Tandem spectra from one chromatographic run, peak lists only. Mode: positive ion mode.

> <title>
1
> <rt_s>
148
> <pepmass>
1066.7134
{104.107, 0.009}
{184.073, 0.019}
{506.360, 0.046}
{524.370, 0.299}
{538.386, 0.022}
{543.345, 0.007}
{627.469, 0.024}
{805.028, 0.028}
{805.529, 0.015}
{982.585, 0.015}
{1047.734, 0.574}
{1048.741, 0.012}
{1063.286, 0.008}
{1066.714, 1.000}

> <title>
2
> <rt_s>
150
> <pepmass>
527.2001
{104.107, 0.146}
{105.110, 0.074}
{124.999, 0.049}
{184.072, 0.671}
{185.076, 0.364}
{186.077, 0.418}
{187.080, 0.070}
{501.375, 1.000}
{508.370, 0.088}
{509.369, 0.450}
{524.371, 0.047}
{525.699, 0.055}

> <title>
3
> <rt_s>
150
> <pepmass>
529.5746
{104.109, 0.017}
{184.072, 0.095}
{185.076, 0.064}
{186.077, 0.056}
{187.079, 0.057}
{341.301, 0.028}
{344.313, 0.020}
{470.300, 0.107}
{471.304, 0.056}
{509.368, 0.068}
{509.395, 0.022}
{510.366, 0.018}
{525.388, 0.017}
{527.379, 1.000}

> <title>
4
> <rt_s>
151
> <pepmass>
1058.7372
{184.072, 0.017}
{487.276, 0.026}
{506.358, 0.018}
{524.370, 0.287}
{525.372, 0.046}
{527.374, 0.017}
{529.380, 0.041}
{530.377, 0.014}
{538.388, 0.021}
{546.351, 0.151}
{547.356, 0.024}
{966.602, 0.012}
{1047.733, 1.000}
{1048.735, 0.316}

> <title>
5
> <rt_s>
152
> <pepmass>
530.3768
{104.107, 0.033}
{133.086, 0.025}
{177.112, 0.034}
{184.072, 0.024}
{283.174, 0.319}
{341.305, 0.046}
{347.317, 0.018}
{427.278, 0.052}
{471.305, 0.438}
{478.331, 0.021}
{479.394, 0.121}
{496.341, 0.166}
{496.420, 0.669}
{530.380, 1.000}

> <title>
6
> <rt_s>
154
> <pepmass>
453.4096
{89.061, 0.120}
{90.064, 0.030}
{133.086, 0.313}
{134.089, 0.089}
{151.097, 0.032}
{177.113, 0.065}
{178.116, 0.032}
{195.123, 0.040}
{196.126, 0.020}
{239.149, 1.000}
{240.152, 0.706}
{435.370, 0.030}
{436.372, 0.584}

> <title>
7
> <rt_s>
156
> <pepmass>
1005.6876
{147.117, 0.010}
{239.048, 0.014}
{337.024, 0.151}
{393.087, 0.155}
{469.118, 0.114}
{524.369, 0.213}
{525.182, 0.478}
{581.243, 1.000}
{582.249, 0.013}
{637.305, 0.427}
{638.310, 0.010}
{945.519, 0.033}
{1005.687, 0.064}

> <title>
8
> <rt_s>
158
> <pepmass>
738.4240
{102.091, 0.022}
{102.128, 0.211}
{525.175, 0.024}
{581.240, 0.096}
{637.303, 0.214}
{638.311, 0.020}
{659.282, 0.021}
{660.284, 0.009}
{675.261, 0.041}
{695.356, 0.801}
{735.272, 0.016}
{736.276, 0.014}
{738.421, 1.000}

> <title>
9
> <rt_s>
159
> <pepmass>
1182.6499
{487.279, 0.038}
{546.353, 1.000}
{547.351, 0.011}
{581.242, 0.026}
{637.306, 0.065}
{659.292, 0.012}
{695.357, 0.046}
{738.421, 0.282}
{1182.648, 0.588}

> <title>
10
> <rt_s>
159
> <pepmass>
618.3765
{88.112, 0.040}
{119.086, 0.075}
{133.065, 0.042}
{195.120, 0.027}
{243.097, 0.022}
{263.129, 0.106}
{307.118, 0.053}
{391.339, 0.035}
{397.202, 0.082}
{408.366, 0.053}
{411.181, 0.084}
{531.274, 1.000}
{559.166, 0.024}
{618.379, 0.107}

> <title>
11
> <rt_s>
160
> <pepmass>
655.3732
{337.025, 0.034}
{338.029, 0.017}
{393.088, 0.035}
{394.092, 0.028}
{470.122, 0.022}
{525.182, 0.064}
{526.185, 0.142}
{581.244, 0.159}
{582.246, 0.525}
{636.269, 0.019}
{637.307, 0.113}
{638.309, 1.000}
{639.321, 0.027}
{639.960, 0.036}

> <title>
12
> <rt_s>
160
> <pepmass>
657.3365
{337.023, 0.055}
{393.087, 0.040}
{525.182, 0.081}
{526.184, 0.172}
{528.190, 0.047}
{581.244, 0.157}
{582.247, 0.440}
{583.250, 0.116}
{584.253, 0.281}
{637.307, 0.177}
{638.310, 0.330}
{639.314, 0.104}
{640.316, 1.000}
{657.342, 0.206}

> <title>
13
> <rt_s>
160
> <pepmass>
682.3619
{525.181, 0.020}
{581.243, 0.092}
{637.307, 0.182}
{659.288, 0.159}
{680.176, 0.006}
{682.364, 1.000}

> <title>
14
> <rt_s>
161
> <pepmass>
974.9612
{581.243, 0.138}
{582.247, 0.030}
{637.307, 1.000}
{638.310, 0.267}
{639.312, 0.093}
{640.315, 0.043}
{654.334, 0.175}
{655.338, 0.058}
{656.339, 0.024}
{657.315, 0.030}
{659.288, 0.679}
{660.291, 0.109}
{696.363, 0.113}
{974.966, 0.134}

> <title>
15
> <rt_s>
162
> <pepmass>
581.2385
{227.128, 0.075}
{337.024, 0.072}
{355.285, 0.146}
{371.244, 0.185}
{393.085, 0.044}
{399.274, 0.205}
{469.119, 0.033}
{501.299, 0.017}
{525.182, 0.169}
{525.379, 0.250}
{543.388, 0.037}
{560.370, 0.022}
{560.415, 0.188}
{581.243, 1.000}

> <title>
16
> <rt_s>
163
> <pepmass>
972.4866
{525.181, 0.015}
{581.244, 0.117}
{582.246, 0.022}
{583.248, 0.022}
{637.306, 1.000}
{638.312, 0.175}
{639.312, 0.028}
{654.333, 0.264}
{655.336, 0.049}
{972.486, 0.105}

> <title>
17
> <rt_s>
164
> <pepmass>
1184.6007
{119.085, 0.023}
{263.127, 0.011}
{307.117, 0.014}
{397.201, 0.044}
{411.180, 0.024}
{531.275, 1.000}
{548.301, 0.077}
{581.244, 0.039}
{637.306, 0.247}
{638.312, 0.025}
{654.332, 0.052}
{972.484, 0.039}
{972.986, 0.037}
{1184.600, 0.471}

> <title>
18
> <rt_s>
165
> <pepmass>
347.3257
{89.061, 0.190}
{141.089, 0.051}
{151.095, 1.000}
{173.129, 0.190}
{174.991, 0.095}
{175.017, 0.076}
{179.141, 0.058}
{264.146, 0.094}
{288.132, 0.073}
{305.069, 0.201}
{305.230, 0.176}
{329.274, 0.235}
{330.086, 0.105}
{347.324, 0.215}

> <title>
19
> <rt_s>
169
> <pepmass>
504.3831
{57.072, 0.028}
{127.111, 0.050}
{151.096, 0.047}
{201.148, 0.267}
{325.239, 0.026}
{327.253, 0.426}
{343.248, 1.000}
{347.314, 0.061}
{364.341, 0.051}
{431.174, 0.026}
{469.352, 0.789}
{487.237, 0.105}
{487.362, 0.293}
{504.387, 0.319}

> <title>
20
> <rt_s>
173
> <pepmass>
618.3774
{88.076, 0.025}
{88.112, 0.248}
{119.085, 0.043}
{263.127, 0.016}
{397.202, 0.012}
{510.390, 0.074}
{531.273, 0.115}
{558.169, 0.012}
{559.166, 0.086}
{569.228, 0.088}
{589.328, 1.000}
{589.443, 0.055}
{616.211, 0.013}
{618.376, 0.393}

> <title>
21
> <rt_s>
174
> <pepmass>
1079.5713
{119.086, 0.073}
{307.119, 0.051}
{397.205, 0.132}
{398.199, 0.059}
{531.273, 1.000}
{532.277, 0.618}
{548.292, 0.090}
{589.329, 0.164}
{618.180, 0.294}
{618.347, 0.104}
{618.380, 0.077}
{630.377, 0.606}
{630.457, 0.062}
{1079.575, 0.218}

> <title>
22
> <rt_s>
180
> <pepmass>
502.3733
{57.074, 0.037}
{127.110, 0.062}
{141.091, 0.051}
{184.072, 0.357}
{283.173, 0.046}
{327.252, 0.549}
{341.232, 0.963}
{419.246, 0.050}
{478.325, 0.101}
{478.334, 0.052}
{494.785, 0.041}
{496.339, 1.000}
{496.417, 0.168}
{502.372, 0.585}

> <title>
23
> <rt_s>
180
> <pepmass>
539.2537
{131.082, 0.167}
{159.080, 0.395}
{175.015, 0.125}
{184.073, 0.734}
{231.076, 0.086}
{327.255, 0.279}
{341.234, 0.613}
{483.195, 0.124}
{496.337, 0.503}
{502.381, 0.310}
{504.335, 0.106}
{521.380, 0.172}
{522.354, 1.000}
{539.258, 0.939}

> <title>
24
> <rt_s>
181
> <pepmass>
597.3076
{59.063, 0.063}
{159.082, 0.028}
{419.185, 0.033}
{455.141, 0.046}
{483.192, 0.044}
{531.269, 0.062}
{537.291, 0.067}
{539.257, 0.199}
{553.256, 1.000}
{562.490, 0.030}
{584.311, 0.226}
{584.430, 0.072}
{584.480, 0.072}
{597.310, 0.360}

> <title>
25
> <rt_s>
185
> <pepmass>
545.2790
{119.086, 0.050}
{133.063, 0.032}
{183.041, 0.019}
{229.002, 0.054}
{235.147, 0.030}
{243.106, 0.021}
{263.127, 0.108}
{284.299, 0.023}
{307.119, 0.059}
{397.200, 0.086}
{411.179, 0.064}
{435.169, 0.156}
{531.273, 1.000}
{545.276, 0.059}

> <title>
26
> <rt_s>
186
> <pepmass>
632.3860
{102.127, 0.018}
{165.090, 0.299}
{429.376, 0.040}
{431.388, 1.000}
{435.166, 0.027}
{542.131, 0.021}
{572.151, 0.017}
{573.168, 0.020}
{589.325, 0.062}
{607.418, 0.099}
{615.174, 0.025}
{616.169, 0.021}
{624.352, 0.015}
{624.444, 0.487}

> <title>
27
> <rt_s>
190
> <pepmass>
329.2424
{59.063, 0.007}
{152.063, 0.022}
{153.088, 0.022}
{228.090, 0.013}
{233.036, 0.040}
{251.062, 0.007}
{285.137, 0.007}
{327.078, 0.159}
{327.288, 0.668}
{329.242, 1.000}

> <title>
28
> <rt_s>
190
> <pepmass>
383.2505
{323.221, 0.086}
{341.236, 0.381}
{359.246, 0.275}
{367.281, 1.000}
{373.261, 0.017}
{381.237, 0.011}
{381.298, 0.120}
{383.255, 0.317}

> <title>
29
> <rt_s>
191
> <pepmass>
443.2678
{323.224, 0.066}
{327.220, 0.056}
{341.236, 0.287}
{345.230, 0.072}
{356.209, 0.026}
{359.247, 0.225}
{374.221, 0.018}
{383.247, 0.098}
{383.288, 0.024}
{401.258, 0.068}
{401.291, 0.020}
{413.262, 0.098}
{439.319, 1.000}
{443.269, 0.191}

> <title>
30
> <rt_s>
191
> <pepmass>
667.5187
{323.230, 0.046}
{327.220, 0.137}
{327.251, 0.054}
{341.235, 0.217}
{345.229, 0.134}
{355.247, 0.126}
{359.245, 0.168}
{383.243, 0.075}
{401.257, 0.047}
{439.317, 0.119}
{443.270, 0.029}
{516.387, 0.120}
{607.493, 0.201}
{667.515, 1.000}

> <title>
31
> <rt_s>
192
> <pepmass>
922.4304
{367.282, 1.000}
{521.138, 0.032}
{594.169, 0.039}
{612.180, 0.016}
{626.158, 0.017}
{627.542, 0.013}
{638.155, 0.044}
{651.538, 0.039}
{656.167, 0.641}
{667.516, 0.039}
{711.574, 0.066}
{922.430, 0.984}

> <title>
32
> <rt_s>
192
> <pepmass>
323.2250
{56.968, 0.261}
{127.087, 0.205}
{249.182, 0.057}
{259.113, 0.059}
{267.188, 0.178}
{302.263, 0.190}
{302.306, 0.678}
{302.318, 0.095}
{323.229, 1.000}

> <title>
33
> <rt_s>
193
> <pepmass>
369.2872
{197.134, 0.008}
{265.058, 0.009}
{296.296, 0.015}
{302.299, 0.028}
{323.202, 0.013}
{323.225, 0.006}
{327.200, 0.006}
{341.094, 0.067}
{341.133, 0.010}
{341.158, 0.013}
{341.238, 0.155}
{359.248, 0.132}
{369.288, 1.000}

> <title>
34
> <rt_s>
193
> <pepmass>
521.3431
{159.120, 0.030}
{195.098, 0.023}
{327.247, 0.019}
{353.317, 0.066}
{369.288, 0.500}
{381.296, 0.023}
{383.280, 0.023}
{399.329, 0.123}
{417.235, 0.036}
{417.252, 0.030}
{417.278, 0.036}
{417.335, 0.036}
{461.295, 0.051}
{521.345, 1.000}

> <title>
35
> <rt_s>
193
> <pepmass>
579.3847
{184.073, 0.080}
{197.079, 0.042}
{213.112, 0.044}
{383.314, 0.100}
{385.257, 0.099}
{487.281, 0.122}
{515.312, 0.104}
{521.352, 0.107}
{539.399, 0.140}
{546.355, 0.272}
{552.399, 0.240}
{574.385, 0.258}
{574.425, 0.154}
{579.385, 1.000}

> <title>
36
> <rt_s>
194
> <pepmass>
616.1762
{163.112, 0.011}
{203.142, 0.040}
{219.174, 0.875}
{557.164, 0.068}
{579.386, 0.010}
{580.373, 0.026}
{597.401, 0.236}
{616.176, 1.000}

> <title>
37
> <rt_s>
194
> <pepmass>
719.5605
{219.175, 0.052}
{498.147, 0.019}
{557.162, 0.162}
{597.402, 0.067}
{616.176, 1.000}
{616.345, 0.026}
{616.447, 0.019}
{676.233, 0.050}
{719.561, 0.967}

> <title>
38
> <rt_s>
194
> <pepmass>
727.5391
{327.220, 0.067}
{341.237, 0.046}
{345.232, 0.055}
{359.246, 0.029}
{383.250, 0.065}
{443.267, 0.181}
{557.164, 0.052}
{597.404, 0.022}
{607.496, 0.086}
{616.178, 0.287}
{667.518, 0.741}
{676.241, 0.026}
{719.560, 1.000}
{727.537, 0.089}

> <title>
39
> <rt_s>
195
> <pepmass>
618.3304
{555.168, 0.026}
{559.168, 0.033}
{600.426, 0.006}
{602.355, 0.169}
{614.179, 0.073}
{614.399, 0.008}
{614.440, 0.009}
{614.475, 0.008}
{616.383, 0.005}
{618.329, 1.000}

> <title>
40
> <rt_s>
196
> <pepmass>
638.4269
{59.062, 0.125}
{558.368, 0.010}
{559.168, 0.057}
{582.242, 0.014}
{593.350, 0.019}
{602.360, 0.050}
{614.176, 0.044}
{618.182, 0.246}
{618.329, 1.000}
{621.311, 0.044}
{638.427, 0.364}

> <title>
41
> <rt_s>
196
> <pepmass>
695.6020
{350.195, 0.014}
{350.303, 0.063}
{351.307, 1.000}
{411.366, 0.015}
{580.533, 0.027}
{593.368, 0.016}
{602.355, 0.013}
{618.183, 0.060}
{618.328, 0.171}
{621.309, 0.031}
{638.311, 0.022}
{638.426, 0.197}
{654.169, 0.012}
{695.600, 0.258}

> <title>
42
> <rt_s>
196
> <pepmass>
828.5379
{184.073, 0.145}
{350.306, 0.058}
{351.307, 0.946}
{580.538, 0.051}
{618.332, 0.062}
{638.427, 0.067}
{654.166, 0.034}
{695.349, 0.041}
{695.373, 0.042}
{695.459, 0.039}
{695.600, 0.263}
{696.189, 0.032}
{810.523, 0.028}
{828.537, 1.000}

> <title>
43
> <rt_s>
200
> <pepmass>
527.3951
{327.253, 0.262}
{341.232, 0.792}
{363.218, 0.088}
{407.230, 0.037}
{423.277, 0.057}
{425.238, 0.053}
{441.240, 0.047}
{465.250, 0.102}
{467.249, 0.060}
{467.281, 0.065}
{483.278, 0.047}
{485.243, 0.043}
{510.399, 0.039}
{527.392, 1.000}

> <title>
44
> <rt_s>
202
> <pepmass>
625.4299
{59.063, 0.018}
{327.254, 0.383}
{355.246, 1.000}
{372.219, 0.045}
{383.268, 0.046}
{413.264, 0.101}
{478.386, 0.051}
{516.386, 0.856}
{516.419, 0.051}
{557.407, 0.121}
{557.427, 0.370}
{625.433, 0.742}

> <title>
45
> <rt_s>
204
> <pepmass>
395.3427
{184.108, 0.008}
{196.124, 0.007}
{256.264, 0.016}
{281.204, 0.005}
{298.310, 0.145}
{314.292, 0.006}
{350.293, 0.006}
{352.298, 0.007}
{378.316, 0.172}
{380.327, 0.008}
{395.342, 1.000}

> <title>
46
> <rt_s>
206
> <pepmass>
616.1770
{184.072, 0.022}
{498.151, 0.023}
{515.307, 0.006}
{557.161, 0.138}
{560.404, 0.024}
{574.377, 0.011}
{578.416, 0.288}
{614.189, 0.005}
{616.175, 1.000}

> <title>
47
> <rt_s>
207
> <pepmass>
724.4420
{88.112, 0.072}
{581.280, 0.016}
{637.305, 0.112}
{637.336, 0.073}
{654.327, 0.022}
{659.284, 0.231}
{659.317, 0.248}
{659.525, 0.007}
{677.277, 0.012}
{677.303, 0.029}
{700.320, 0.009}
{719.337, 0.016}
{722.094, 0.009}
{724.437, 1.000}

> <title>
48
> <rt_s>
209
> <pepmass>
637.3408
{189.115, 0.013}
{227.124, 0.017}
{353.187, 0.047}
{371.244, 0.018}
{383.317, 0.074}
{399.275, 0.103}
{421.255, 0.037}
{425.322, 0.019}
{427.303, 0.044}
{449.286, 0.014}
{553.409, 0.117}
{581.280, 0.058}
{588.446, 0.134}
{593.403, 1.000}

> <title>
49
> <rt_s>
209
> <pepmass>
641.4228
{219.173, 0.344}
{297.125, 0.033}
{353.186, 0.049}
{399.263, 0.029}
{525.210, 0.041}
{553.415, 0.031}
{581.244, 0.057}
{581.285, 0.054}
{588.455, 0.024}
{593.401, 0.345}
{637.327, 1.000}
{637.411, 0.034}
{637.467, 0.039}
{641.427, 0.150}

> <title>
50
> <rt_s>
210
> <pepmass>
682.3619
{59.062, 0.014}
{133.064, 0.008}
{219.175, 0.100}
{353.189, 0.027}
{525.211, 0.011}
{531.269, 0.020}
{581.280, 0.054}
{593.402, 0.056}
{622.362, 0.014}
{637.340, 0.413}
{640.191, 0.026}
{641.426, 0.097}
{665.345, 0.026}
{682.365, 1.000}

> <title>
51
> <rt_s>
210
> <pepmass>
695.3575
{59.063, 0.132}
{219.171, 0.022}
{353.186, 0.032}
{580.546, 0.030}
{581.276, 0.044}
{637.342, 0.398}
{640.205, 0.027}
{641.434, 0.019}
{641.468, 0.023}
{665.340, 0.026}
{682.366, 1.000}
{682.441, 0.045}
{682.536, 0.021}
{695.361, 0.993}

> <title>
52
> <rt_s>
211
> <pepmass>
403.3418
{71.058, 0.023}
{119.071, 0.048}
{127.110, 0.018}
{157.017, 0.020}
{251.124, 0.153}
{319.236, 0.019}
{341.103, 0.048}
{362.924, 0.030}
{363.147, 0.089}
{363.178, 0.020}
{363.250, 0.723}
{363.296, 0.040}
{368.338, 0.070}
{385.327, 1.000}

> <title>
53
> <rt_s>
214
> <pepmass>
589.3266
{59.062, 0.305}
{307.116, 0.052}
{327.254, 0.265}
{355.248, 1.000}
{384.316, 0.095}
{397.201, 0.114}
{413.266, 0.212}
{428.307, 0.073}
{478.383, 0.059}
{531.274, 0.653}
{541.409, 0.138}
{554.412, 0.107}
{576.333, 0.443}
{589.325, 0.937}

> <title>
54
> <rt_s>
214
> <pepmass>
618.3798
{59.062, 0.102}
{88.113, 0.284}
{355.247, 0.261}
{383.319, 0.079}
{384.324, 0.079}
{399.276, 0.062}
{531.275, 0.259}
{554.409, 0.128}
{559.165, 0.237}
{576.327, 0.179}
{589.325, 1.000}
{589.389, 0.071}
{589.445, 0.226}
{618.378, 0.929}

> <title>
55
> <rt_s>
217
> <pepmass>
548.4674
{119.085, 0.340}
{133.064, 0.119}
{243.101, 0.037}
{251.200, 0.116}
{279.231, 0.155}
{307.117, 0.053}
{365.230, 0.043}
{371.282, 0.045}
{397.199, 0.116}
{497.381, 0.046}
{531.272, 1.000}
{531.438, 0.130}
{537.375, 0.835}
{548.466, 0.177}

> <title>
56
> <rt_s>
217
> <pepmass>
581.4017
{195.099, 0.020}
{279.230, 0.032}
{327.251, 0.018}
{349.236, 0.018}
{355.248, 0.024}
{377.231, 0.051}
{397.198, 0.025}
{521.344, 0.427}
{531.272, 0.228}
{531.436, 0.026}
{537.372, 0.041}
{548.371, 0.058}
{548.465, 0.063}
{581.400, 1.000}

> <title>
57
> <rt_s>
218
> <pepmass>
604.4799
{184.072, 0.171}
{327.253, 0.179}
{355.247, 0.465}
{377.230, 0.054}
{381.319, 0.043}
{521.344, 0.478}
{531.269, 0.037}
{541.408, 0.063}
{569.407, 0.028}
{581.401, 1.000}
{581.456, 0.039}
{586.417, 0.073}
{586.454, 0.026}
{604.482, 0.149}

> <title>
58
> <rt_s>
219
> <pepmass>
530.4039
{149.023, 0.445}
{167.035, 0.066}
{181.049, 0.042}
{191.071, 0.042}
{279.158, 0.186}
{327.249, 0.090}
{332.305, 0.050}
{341.231, 0.062}
{355.271, 0.042}
{355.284, 0.114}
{369.261, 0.307}
{391.284, 0.857}
{436.343, 1.000}
{530.407, 0.358}

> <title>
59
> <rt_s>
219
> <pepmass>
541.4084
{119.086, 0.084}
{327.250, 0.555}
{341.232, 0.275}
{341.253, 0.157}
{355.250, 0.847}
{355.285, 0.417}
{369.263, 0.806}
{391.281, 0.809}
{436.342, 0.614}
{471.314, 0.111}
{479.268, 0.158}
{528.719, 0.117}
{530.343, 0.147}
{530.401, 1.000}

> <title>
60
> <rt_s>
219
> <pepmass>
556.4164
{133.065, 0.115}
{133.085, 0.061}
{177.090, 0.758}
{355.249, 0.159}
{369.260, 0.060}
{371.211, 0.056}
{371.229, 0.096}
{436.346, 0.127}
{479.270, 0.053}
{530.404, 0.059}
{530.435, 0.126}
{541.349, 0.051}
{541.386, 0.068}
{556.424, 1.000}

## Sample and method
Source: Mus musculus
Treatment: maternal Western diet plus BPA
Material: plasma
Time: 10 months
Project: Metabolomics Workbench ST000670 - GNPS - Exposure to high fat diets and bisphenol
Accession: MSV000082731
